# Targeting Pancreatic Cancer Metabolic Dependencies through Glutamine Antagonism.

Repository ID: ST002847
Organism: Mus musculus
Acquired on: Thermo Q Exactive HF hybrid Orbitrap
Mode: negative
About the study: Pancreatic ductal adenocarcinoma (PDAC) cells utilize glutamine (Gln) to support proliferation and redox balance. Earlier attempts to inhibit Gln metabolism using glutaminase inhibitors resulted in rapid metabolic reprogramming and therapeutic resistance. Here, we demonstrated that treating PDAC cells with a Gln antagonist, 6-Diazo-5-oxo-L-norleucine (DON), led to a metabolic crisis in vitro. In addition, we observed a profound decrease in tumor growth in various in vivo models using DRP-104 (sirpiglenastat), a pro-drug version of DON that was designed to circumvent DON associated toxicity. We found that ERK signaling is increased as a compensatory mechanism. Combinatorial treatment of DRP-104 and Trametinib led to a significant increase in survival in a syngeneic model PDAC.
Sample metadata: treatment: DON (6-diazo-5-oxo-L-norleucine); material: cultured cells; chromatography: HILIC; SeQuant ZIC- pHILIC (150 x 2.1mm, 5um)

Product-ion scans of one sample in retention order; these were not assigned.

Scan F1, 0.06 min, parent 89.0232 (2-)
107.472[0.016] 105.826[0.016] 100.745[0.015] 93.754[0.015] 89.023[1.000] 87.007[0.028] 78.038[0.055] 78.030[0.048] 78.025[0.035] 78.021[0.031] 78.016[0.028] 78.010[0.022] 78.005[0.076] 77.993[0.061] 77.982[0.031] 76.072[0.014] 71.013[0.019] 52.258[0.015].

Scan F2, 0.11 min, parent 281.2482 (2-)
281.249[1.000] 212.290[0.034] 121.944[0.030] 121.921[0.059] 121.899[0.059] 121.882[0.035] 121.864[0.018] 121.853[0.019] 110.473[0.019] 110.463[0.017] 78.037[0.033] 78.031[0.019] 78.027[0.057] 78.019[0.015] 78.014[0.029] 78.005[0.043] 77.997[0.027] 77.991[0.026].

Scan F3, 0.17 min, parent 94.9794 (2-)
94.980[0.603] 78.001[0.038] 76.969[1.000].

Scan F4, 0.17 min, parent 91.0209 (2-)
93.000[1.000] 91.021[0.169] 78.021[0.032] 78.002[0.049] 75.961[0.057] 74.990[0.747] 59.966[0.105] 59.013[0.041].

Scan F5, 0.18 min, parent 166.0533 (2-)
166.054[1.000] 150.009[0.031] 121.945[0.022] 121.921[0.079] 121.907[0.025] 121.897[0.081] 121.877[0.067] 121.859[0.026] 110.229[0.029] 79.956[0.416] 78.036[0.029] 78.030[0.023] 78.024[0.043] 78.017[0.036] 78.012[0.021] 78.007[0.023] 78.002[0.052] 77.993[0.027].

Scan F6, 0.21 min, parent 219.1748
219.175[1.000] 121.944[0.035] 121.919[0.063] 121.911[0.047] 121.905[0.041] 121.894[0.054] 121.875[0.064] 121.855[0.035] 110.940[0.031] 78.038[0.047] 78.031[0.027] 78.026[0.058] 78.021[0.054] 78.018[0.023] 78.013[0.030] 78.008[0.022] 78.003[0.060] 77.993[0.032].

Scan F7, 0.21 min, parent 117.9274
90.032[0.160] 81.043[0.171] 78.038[0.482] 78.034[0.208] 78.026[1.000] 78.022[0.225] 78.013[0.667] 78.003[0.958] 77.998[0.182] 77.993[0.351] 77.988[0.165] 77.983[0.233].

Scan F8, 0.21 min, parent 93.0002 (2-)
110.400[0.110] 110.392[0.119] 105.081[0.065] 94.997[0.270] 93.000[1.000] 78.037[0.133] 78.033[0.066] 78.025[0.222] 78.020[0.094] 78.017[0.071] 78.002[0.260] 77.993[0.119] 76.987[0.218] 76.969[0.086] 75.961[0.060] 74.990[0.719] 65.039[0.068] 59.966[0.094].

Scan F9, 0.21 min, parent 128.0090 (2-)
128.009[1.000] 121.943[0.289] 121.919[0.814] 121.894[0.727] 121.875[0.722] 121.866[0.229] 121.856[0.210] 121.847[0.205] 110.302[0.288] 78.039[0.291] 78.034[0.222] 78.027[0.710] 78.022[0.214] 78.015[0.519] 78.005[0.494] 77.999[0.357] 77.990[0.318] 77.980[0.229].

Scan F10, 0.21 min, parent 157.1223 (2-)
157.123[1.000] 128.415[0.062] 121.943[0.068] 121.935[0.058] 121.920[0.174] 121.910[0.055] 121.904[0.071] 121.893[0.142] 121.874[0.179] 121.854[0.077] 110.100[0.054] 78.037[0.103] 78.030[0.069] 78.024[0.139] 78.016[0.089] 78.007[0.104] 78.001[0.112] 77.991[0.076].

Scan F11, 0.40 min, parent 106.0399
106.040[1.000] 95.935[0.165] 95.928[0.172] 78.035[0.455] 78.030[0.324] 78.025[0.901] 78.015[0.543] 78.007[0.341] 78.002[0.873] 77.994[0.342] 77.990[0.274] 77.982[0.190] 77.977[0.194] 65.014[0.216] 57.050[0.155].

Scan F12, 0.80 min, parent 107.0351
107.035[0.999] 95.943[0.064] 78.048[0.077] 78.038[0.165] 78.034[0.124] 78.023[0.245] 78.014[0.287] 78.008[0.093] 78.002[0.307] 77.991[0.129] 74.923[0.061] 66.009[0.072] 65.013[1.000] 64.893[0.064].

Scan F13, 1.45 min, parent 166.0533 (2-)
166.054[1.000] 121.941[0.020] 121.916[0.056] 121.909[0.026] 121.902[0.033] 121.891[0.033] 121.871[0.049] 121.852[0.026] 110.722[0.018] 110.714[0.019] 80.964[0.029] 79.956[0.556] 78.039[0.022] 78.027[0.049] 78.021[0.019] 78.014[0.043] 78.004[0.056] 77.993[0.023].

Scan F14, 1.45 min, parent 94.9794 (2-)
94.980[0.571] 78.027[0.071] 78.015[0.065] 78.003[0.069] 76.969[1.000].

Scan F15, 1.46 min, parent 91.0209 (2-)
93.000[1.000] 91.021[0.117] 78.040[0.036] 78.028[0.135] 78.020[0.040] 78.015[0.106] 78.005[0.119] 77.995[0.035] 75.961[0.076] 74.990[0.798] 59.966[0.154].

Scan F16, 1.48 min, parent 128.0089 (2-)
128.009[1.000] 121.938[0.280] 121.926[0.583] 121.916[0.321] 121.905[0.841] 121.893[0.472] 121.875[0.820] 121.867[0.313] 110.546[0.259] 110.530[0.240] 78.037[0.331] 78.033[0.387] 78.026[0.655] 78.022[0.614] 78.014[0.625] 78.006[0.563] 78.001[0.459] 77.992[0.343].

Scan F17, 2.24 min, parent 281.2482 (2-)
281.249[1.000] 222.626[0.021] 212.338[0.038] 128.591[0.021] 121.941[0.018] 121.929[0.027] 121.918[0.052] 121.895[0.044] 121.878[0.077] 121.850[0.020] 110.243[0.020] 95.562[0.019] 78.038[0.032] 78.027[0.071] 78.015[0.040] 78.006[0.059] 77.992[0.026] 77.982[0.019].

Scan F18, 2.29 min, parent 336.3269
336.328[1.000] 210.121[0.043] 210.095[0.050] 121.939[0.024] 121.916[0.054] 121.904[0.031] 121.894[0.055] 121.877[0.083] 78.039[0.028] 78.034[0.022] 78.028[0.058] 78.023[0.019] 78.017[0.045] 78.012[0.026] 78.003[0.083] 77.994[0.030] 77.990[0.016] 73.994[0.016].

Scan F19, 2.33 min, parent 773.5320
773.534[0.254] 281.249[1.000] 152.995[0.035] 121.926[0.035] 121.900[0.050] 78.958[0.059].

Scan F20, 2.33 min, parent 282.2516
282.252[1.000] 269.027[0.013] 182.134[0.020] 121.945[0.017] 121.926[0.050] 121.916[0.019] 121.906[0.043] 121.895[0.040] 121.881[0.051] 121.870[0.021] 121.856[0.019] 78.039[0.027] 78.029[0.046] 78.024[0.024] 78.019[0.022] 78.014[0.023] 78.006[0.052] 77.993[0.030].

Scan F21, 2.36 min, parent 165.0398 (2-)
165.040[0.310] 149.009[1.000] 121.943[0.050] 121.920[0.138] 121.907[0.062] 121.897[0.144] 121.879[0.086] 121.863[0.048] 110.637[0.054] 93.000[0.089] 91.021[0.047] 78.038[0.059] 78.026[0.124] 78.019[0.042] 78.015[0.074] 78.006[0.085] 77.992[0.043] 74.990[0.156].

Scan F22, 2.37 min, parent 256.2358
256.236[1.000] 212.907[0.043] 121.930[0.047] 121.918[0.044] 121.911[0.080] 121.898[0.105] 121.892[0.027] 121.889[0.027] 121.873[0.031] 121.858[0.027] 78.033[0.031] 78.027[0.068] 78.023[0.049] 78.017[0.079] 78.012[0.030] 78.004[0.065] 77.999[0.031] 77.983[0.030].

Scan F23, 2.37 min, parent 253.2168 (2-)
253.217[1.000] 212.902[0.027] 212.878[0.030] 121.944[0.024] 121.924[0.065] 121.902[0.074] 121.891[0.035] 121.875[0.081] 121.849[0.025] 110.096[0.030] 95.432[0.030] 78.038[0.040] 78.028[0.069] 78.016[0.048] 78.012[0.024] 78.003[0.070] 77.998[0.025] 77.989[0.026].

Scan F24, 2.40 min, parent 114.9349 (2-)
121.947[0.093] 121.937[0.083] 121.921[0.301] 121.911[0.075] 121.903[0.200] 121.881[0.217] 121.869[0.085] 121.858[0.100] 114.935[1.000] 110.822[0.093] 110.813[0.093] 110.805[0.099] 78.036[0.127] 78.027[0.266] 78.022[0.096] 78.013[0.135] 78.007[0.095] 78.001[0.145].

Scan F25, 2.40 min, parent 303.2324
303.233[1.000] 259.242[0.109] 211.947[0.107] 121.942[0.051] 121.928[0.040] 121.918[0.134] 121.904[0.044] 121.893[0.089] 121.876[0.124] 121.855[0.056] 78.037[0.062] 78.030[0.041] 78.025[0.119] 78.018[0.049] 78.013[0.049] 78.008[0.041] 78.003[0.125] 77.993[0.055].

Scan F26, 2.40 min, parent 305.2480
305.249[1.000] 251.975[0.022] 211.943[0.078] 182.094[0.035] 121.943[0.026] 121.926[0.094] 121.909[0.044] 121.898[0.120] 121.876[0.105] 121.854[0.045] 110.152[0.039] 78.039[0.047] 78.031[0.054] 78.025[0.066] 78.017[0.066] 78.005[0.108] 77.994[0.055] 77.982[0.022].

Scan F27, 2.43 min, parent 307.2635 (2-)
307.264[1.000] 199.486[0.020] 121.941[0.047] 121.926[0.028] 121.916[0.067] 121.901[0.105] 121.881[0.068] 121.870[0.054] 121.851[0.030] 111.154[0.039] 111.146[0.028] 78.039[0.036] 78.035[0.021] 78.026[0.106] 78.018[0.035] 78.013[0.055] 78.003[0.098] 77.992[0.049].

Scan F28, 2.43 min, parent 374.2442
374.245[1.000] 232.109[0.058] 210.906[0.022] 210.882[0.018] 121.944[0.015] 121.927[0.017] 121.916[0.032] 121.907[0.015] 121.899[0.055] 121.885[0.016] 121.877[0.047] 78.038[0.021] 78.029[0.027] 78.023[0.025] 78.015[0.030] 78.008[0.019] 78.003[0.038] 77.992[0.016].

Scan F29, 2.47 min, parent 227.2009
227.201[1.000] 121.944[0.032] 121.920[0.088] 121.908[0.053] 121.897[0.095] 121.878[0.091] 121.852[0.019] 110.859[0.026] 110.849[0.036] 78.039[0.037] 78.032[0.038] 78.026[0.082] 78.020[0.037] 78.015[0.069] 78.005[0.098] 77.992[0.037] 77.981[0.017] 61.090[0.016].

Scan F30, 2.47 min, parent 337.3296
337.327[1.000] 182.812[0.050] 121.939[0.047] 121.921[0.173] 121.904[0.071] 121.894[0.154] 121.882[0.079] 121.871[0.130] 121.859[0.043] 121.850[0.048] 78.040[0.048] 78.035[0.064] 78.026[0.177] 78.017[0.061] 78.005[0.134] 78.000[0.056] 77.994[0.065] 74.032[0.047].

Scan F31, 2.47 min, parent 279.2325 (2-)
279.233[1.000] 211.416[0.082] 182.554[0.025] 121.942[0.035] 121.921[0.099] 121.909[0.032] 121.899[0.108] 121.885[0.026] 121.874[0.081] 110.435[0.038] 78.039[0.035] 78.034[0.029] 78.029[0.057] 78.024[0.031] 78.018[0.033] 78.013[0.037] 78.004[0.086] 77.992[0.037].

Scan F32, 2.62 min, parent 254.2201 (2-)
254.221[1.000] 209.550[0.158] 182.812[0.030] 121.940[0.036] 121.924[0.052] 121.913[0.053] 121.896[0.140] 121.874[0.112] 121.853[0.039] 110.597[0.037] 110.588[0.046] 78.039[0.035] 78.034[0.033] 78.025[0.105] 78.017[0.031] 78.012[0.059] 78.000[0.071] 77.990[0.043].

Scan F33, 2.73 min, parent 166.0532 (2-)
183.671[0.035] 166.054[1.000] 121.949[0.028] 121.924[0.100] 121.909[0.051] 121.898[0.096] 121.878[0.079] 111.109[0.039] 111.102[0.028] 80.964[0.037] 79.956[0.493] 78.042[0.029] 78.028[0.105] 78.021[0.047] 78.015[0.064] 78.010[0.029] 78.005[0.087] 77.995[0.036].

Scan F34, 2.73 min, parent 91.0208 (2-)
93.000[1.000] 91.021[0.087] 78.040[0.050] 78.031[0.042] 78.027[0.130] 78.019[0.049] 78.014[0.076] 78.003[0.125] 77.993[0.054] 75.961[0.038] 74.990[0.726] 59.966[0.128].

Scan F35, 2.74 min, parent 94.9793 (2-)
110.607[0.044] 94.980[0.534] 78.040[0.033] 78.028[0.104] 78.014[0.057] 78.005[0.089] 77.994[0.049] 76.969[1.000].

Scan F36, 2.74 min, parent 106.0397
106.040[1.000] 78.041[0.261] 78.032[0.293] 78.028[0.711] 78.020[0.248] 78.015[0.416] 78.010[0.122] 78.005[0.658] 77.995[0.209] 77.986[0.131] 64.018[0.168].

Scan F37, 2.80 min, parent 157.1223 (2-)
157.123[1.000] 128.912[0.066] 121.945[0.080] 121.930[0.062] 121.920[0.284] 121.906[0.076] 121.896[0.280] 121.876[0.307] 121.859[0.080] 110.520[0.088] 110.511[0.063] 78.039[0.079] 78.032[0.141] 78.027[0.266] 78.019[0.085] 78.014[0.175] 78.004[0.248] 77.995[0.068].

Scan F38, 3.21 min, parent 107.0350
95.903[0.263] 83.883[0.208] 78.045[0.211] 78.038[0.463] 78.027[0.840] 78.021[0.363] 78.015[0.721] 78.010[0.447] 78.001[1.000] 77.996[0.329] 77.992[0.292] 77.987[0.390] 65.013[0.247] 61.957[0.194].

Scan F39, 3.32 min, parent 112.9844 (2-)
121.915[0.066] 121.894[0.073] 121.879[0.046] 121.868[0.036] 112.985[0.040] 78.023[0.063] 78.013[0.041] 78.005[0.041] 77.999[0.042] 68.995[1.000].

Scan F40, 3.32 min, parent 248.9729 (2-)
248.973[1.000] 213.006[0.034] 212.985[0.034] 128.778[0.038] 121.929[0.060] 121.918[0.044] 121.909[0.075] 121.896[0.092] 121.882[0.077] 121.856[0.039] 110.407[0.046] 95.699[0.032] 78.031[0.057] 78.025[0.041] 78.021[0.071] 78.014[0.057] 78.007[0.064] 77.994[0.049].

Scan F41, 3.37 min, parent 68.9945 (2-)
87.572[0.016] 78.049[0.019] 78.045[0.016] 78.038[0.029] 78.033[0.034] 78.026[0.086] 78.021[0.034] 78.014[0.065] 78.006[0.056] 77.992[0.036] 68.995[1.000] 62.659[0.014] 59.798[0.015] 56.692[0.016].

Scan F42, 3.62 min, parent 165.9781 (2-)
165.978[1.000] 134.006[0.214] 121.920[0.020] 121.909[0.012] 121.890[0.016] 121.878[0.012] 121.867[0.014] 102.034[0.017] 80.964[0.013] 79.956[0.283] 78.037[0.010] 78.023[0.017] 78.013[0.017] 78.001[0.022] 57.975[0.108].

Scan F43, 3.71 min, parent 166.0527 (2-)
166.053[1.000] 134.006[0.493] 121.922[0.102] 121.912[0.250] 121.892[0.320] 121.877[0.113] 121.866[0.172] 121.850[0.102] 110.812[0.086] 110.804[0.089] 79.956[0.559] 78.035[0.140] 78.025[0.267] 78.014[0.109] 78.008[0.101] 78.001[0.258] 77.988[0.142] 57.975[0.228].

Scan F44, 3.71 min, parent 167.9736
167.974[1.000] 136.002[0.093] 134.006[0.111] 121.940[0.013] 121.922[0.025] 121.903[0.013] 121.893[0.026] 121.880[0.016] 121.869[0.013] 121.856[0.015] 102.034[0.021] 81.952[0.017] 78.036[0.016] 78.027[0.024] 78.012[0.015] 78.005[0.014] 59.970[0.051] 57.975[0.048].

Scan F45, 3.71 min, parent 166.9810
166.981[1.000] 135.010[0.207] 134.006[0.023] 121.922[0.014] 121.912[0.034] 121.892[0.034] 121.878[0.020] 121.867[0.021] 103.037[0.017] 79.956[0.021] 78.034[0.016] 78.024[0.031] 78.019[0.017] 78.014[0.020] 78.001[0.032] 77.989[0.013] 58.978[0.013] 57.975[0.089].

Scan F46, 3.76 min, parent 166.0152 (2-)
134.006[1.000] 121.918[0.063] 121.901[0.072] 121.879[0.061] 102.033[0.076] 79.956[0.097] 78.037[0.031] 78.028[0.039] 78.023[0.036] 78.014[0.058] 78.003[0.071] 57.975[0.509].

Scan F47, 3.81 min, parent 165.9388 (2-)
165.938[0.107] 134.006[1.000] 121.917[0.055] 121.899[0.071] 121.875[0.069] 102.034[0.090] 79.956[0.095] 78.026[0.061] 78.017[0.035] 78.005[0.043] 57.975[0.441].

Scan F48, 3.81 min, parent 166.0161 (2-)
166.019[0.091] 134.006[1.000] 121.919[0.069] 121.903[0.032] 121.892[0.049] 121.880[0.036] 121.869[0.039] 102.034[0.103] 79.956[0.096] 78.024[0.067] 78.015[0.053] 78.004[0.058] 57.975[0.485].

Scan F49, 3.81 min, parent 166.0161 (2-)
134.006[1.000] 121.923[0.043] 121.898[0.052] 102.034[0.089] 79.956[0.097] 78.026[0.036] 78.004[0.041] 57.975[0.530].

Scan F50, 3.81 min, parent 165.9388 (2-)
134.006[1.000] 121.897[0.038] 102.034[0.098] 79.956[0.096] 57.975[0.479].

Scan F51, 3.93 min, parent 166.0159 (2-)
134.006[1.000] 121.916[0.081] 121.901[0.066] 121.890[0.044] 121.879[0.046] 121.869[0.034] 102.034[0.076] 79.956[0.214] 78.027[0.069] 78.018[0.051] 78.013[0.064] 78.002[0.075] 77.991[0.039] 57.975[0.466].

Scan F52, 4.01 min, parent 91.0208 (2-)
93.000[1.000] 91.021[0.082] 78.039[0.052] 78.032[0.033] 78.026[0.111] 78.014[0.068] 78.004[0.110] 75.961[0.051] 74.990[0.720] 59.966[0.125].

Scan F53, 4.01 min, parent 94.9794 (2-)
94.980[0.523] 78.029[0.044] 78.024[0.032] 78.017[0.060] 78.001[0.051] 77.992[0.033] 76.969[1.000].

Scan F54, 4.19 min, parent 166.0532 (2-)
166.054[1.000] 134.006[0.028] 128.808[0.022] 121.944[0.028] 121.928[0.029] 121.917[0.070] 121.900[0.077] 121.877[0.077] 121.854[0.019] 79.956[0.550] 78.039[0.020] 78.034[0.018] 78.031[0.024] 78.026[0.080] 78.016[0.044] 78.011[0.030] 78.005[0.057] 77.993[0.019].

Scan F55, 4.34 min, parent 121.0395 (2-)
128.982[0.217] 128.969[0.180] 124.880[0.170] 110.576[0.308] 110.567[0.205] 95.849[0.175] 93.746[0.214] 78.074[0.176] 78.036[0.362] 78.031[0.189] 78.025[1.000] 78.020[0.239] 78.014[0.784] 78.009[0.262] 78.000[0.534] 77.992[0.320] 77.987[0.289] 77.978[0.179].

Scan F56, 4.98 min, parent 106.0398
78.038[0.272] 78.034[0.254] 78.029[0.181] 78.025[1.000] 78.015[0.478] 78.010[0.282] 78.003[0.832] 77.991[0.317].

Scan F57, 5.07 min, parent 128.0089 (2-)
128.009[0.303] 121.943[0.344] 121.928[0.260] 121.917[0.830] 121.902[1.000] 121.891[0.337] 121.881[0.486] 121.870[0.485] 110.435[0.344] 93.749[0.312] 78.038[0.429] 78.030[0.320] 78.024[0.748] 78.017[0.719] 78.011[0.320] 78.006[0.591] 78.001[0.347] 77.991[0.248].

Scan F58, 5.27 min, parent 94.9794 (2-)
94.980[0.555] 78.025[0.075] 78.014[0.060] 78.005[0.039] 77.999[0.033] 76.969[1.000].

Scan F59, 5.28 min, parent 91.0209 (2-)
93.000[1.000] 91.021[0.085] 78.038[0.048] 78.027[0.102] 78.021[0.048] 78.016[0.072] 78.002[0.131] 77.993[0.041] 77.989[0.045] 77.979[0.035] 75.961[0.038] 74.990[0.768] 59.966[0.126].

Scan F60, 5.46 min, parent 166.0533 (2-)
166.054[1.000] 121.940[0.022] 121.925[0.044] 121.898[0.074] 121.876[0.066] 121.856[0.017] 110.388[0.021] 110.379[0.018] 80.964[0.021] 79.956[0.486] 78.039[0.021] 78.026[0.062] 78.018[0.029] 78.012[0.030] 78.007[0.032] 78.001[0.037] 77.991[0.017].

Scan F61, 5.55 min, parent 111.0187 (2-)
128.813[0.208] 128.802[0.175] 121.938[0.286] 121.918[0.719] 121.900[0.737] 121.874[0.765] 121.865[0.184] 121.851[0.271] 111.019[1.000] 93.751[0.206] 78.037[0.286] 78.027[0.469] 78.022[0.429] 78.012[0.399] 78.005[0.463] 77.999[0.299] 77.992[0.285] 77.980[0.197].

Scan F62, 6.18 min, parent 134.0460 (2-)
134.046[1.000] 121.938[0.071] 121.918[0.212] 121.897[0.221] 121.881[0.057] 121.870[0.150] 121.856[0.054] 110.349[0.051] 110.341[0.056] 107.035[0.255] 92.024[0.078] 78.039[0.066] 78.034[0.062] 78.023[0.171] 78.013[0.114] 78.005[0.085] 78.000[0.069] 77.992[0.084].

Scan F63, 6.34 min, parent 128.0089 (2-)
128.009[0.902] 121.930[0.516] 121.920[0.416] 121.907[1.000] 121.898[0.361] 121.888[0.603] 121.880[0.342] 121.871[0.866] 121.856[0.394] 121.844[0.365] 110.455[0.349] 78.031[0.297] 78.026[0.448] 78.021[0.818] 78.010[0.710] 78.002[0.515] 77.994[0.539] 77.988[0.396].

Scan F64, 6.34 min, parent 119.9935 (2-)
128.602[0.088] 121.920[0.194] 121.909[0.115] 121.898[0.265] 121.887[0.143] 121.871[0.297] 121.854[0.082] 119.994[1.000] 110.263[0.101] 110.255[0.094] 78.032[0.102] 78.026[0.090] 78.021[0.209] 78.015[0.099] 78.009[0.158] 78.000[0.278] 77.988[0.109] 76.952[0.114].

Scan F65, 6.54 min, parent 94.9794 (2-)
94.980[0.560] 78.026[0.034] 78.021[0.042] 78.013[0.048] 78.001[0.047] 76.969[1.000].

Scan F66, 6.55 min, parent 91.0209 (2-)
95.598[0.033] 93.000[1.000] 91.021[0.079] 78.033[0.078] 78.025[0.113] 78.016[0.042] 78.012[0.076] 78.001[0.124] 77.990[0.042] 75.961[0.063] 74.990[0.775] 59.966[0.143].

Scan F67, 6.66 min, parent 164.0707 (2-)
164.071[0.643] 147.044[1.000] 121.940[0.100] 121.925[0.090] 121.915[0.189] 121.900[0.267] 121.880[0.159] 121.869[0.139] 121.849[0.101] 110.608[0.079] 78.037[0.147] 78.024[0.249] 78.017[0.093] 78.011[0.109] 78.006[0.080] 78.001[0.202] 77.991[0.094] 72.008[0.250].

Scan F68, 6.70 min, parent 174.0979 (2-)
174.098[0.886] 156.074[1.000] 121.943[0.105] 121.926[0.208] 121.908[0.207] 121.895[0.402] 121.882[0.111] 121.872[0.108] 78.038[0.127] 78.029[0.183] 78.024[0.111] 78.020[0.189] 78.014[0.307] 78.011[0.107] 78.007[0.128] 78.001[0.120] 77.997[0.105] 75.012[0.229].

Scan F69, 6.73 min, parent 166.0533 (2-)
166.054[1.000] 121.918[0.062] 121.892[0.066] 121.873[0.068] 80.964[0.027] 79.956[0.551] 78.037[0.023] 78.024[0.069] 78.011[0.040] 78.001[0.063] 77.990[0.021].

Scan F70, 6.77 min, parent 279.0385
243.062[0.649] 128.903[0.190] 121.943[0.245] 121.913[0.757] 121.904[0.250] 121.895[1.000] 121.868[0.666] 111.019[0.294] 78.035[0.307] 78.024[0.810] 78.014[0.583] 78.009[0.243] 78.001[0.869] 77.989[0.263].

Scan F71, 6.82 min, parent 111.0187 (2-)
129.200[0.034] 121.939[0.042] 121.920[0.112] 121.908[0.031] 121.899[0.085] 121.889[0.053] 121.872[0.127] 121.848[0.040] 111.019[1.000] 78.046[0.025] 78.035[0.063] 78.025[0.103] 78.019[0.040] 78.015[0.063] 78.001[0.117] 77.988[0.046] 77.967[0.025] 65.919[0.023].

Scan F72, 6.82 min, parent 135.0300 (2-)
135.030[0.964] 121.937[0.046] 121.914[0.139] 121.904[0.057] 121.893[0.179] 121.877[0.097] 110.533[0.050] 110.526[0.051] 92.024[1.000] 78.039[0.049] 78.034[0.049] 78.023[0.147] 78.018[0.047] 78.013[0.135] 78.004[0.080] 77.998[0.051] 77.990[0.074] 65.013[0.112].

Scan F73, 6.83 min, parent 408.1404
356.996[0.100] 356.952[0.173] 243.062[1.000] 200.055[0.117] 182.120[0.134] 164.071[0.395] 121.937[0.158] 121.922[0.276] 121.911[0.391] 121.894[0.599] 121.872[0.555] 121.850[0.202] 78.035[0.258] 78.027[0.200] 78.021[0.403] 78.013[0.330] 78.002[0.481] 77.991[0.218].

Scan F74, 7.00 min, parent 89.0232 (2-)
89.023[1.000] 84.652[0.064] 81.835[0.055] 78.034[0.092] 78.030[0.148] 78.024[0.340] 78.019[0.133] 78.014[0.276] 78.008[0.068] 78.000[0.288] 77.996[0.115] 77.987[0.136].
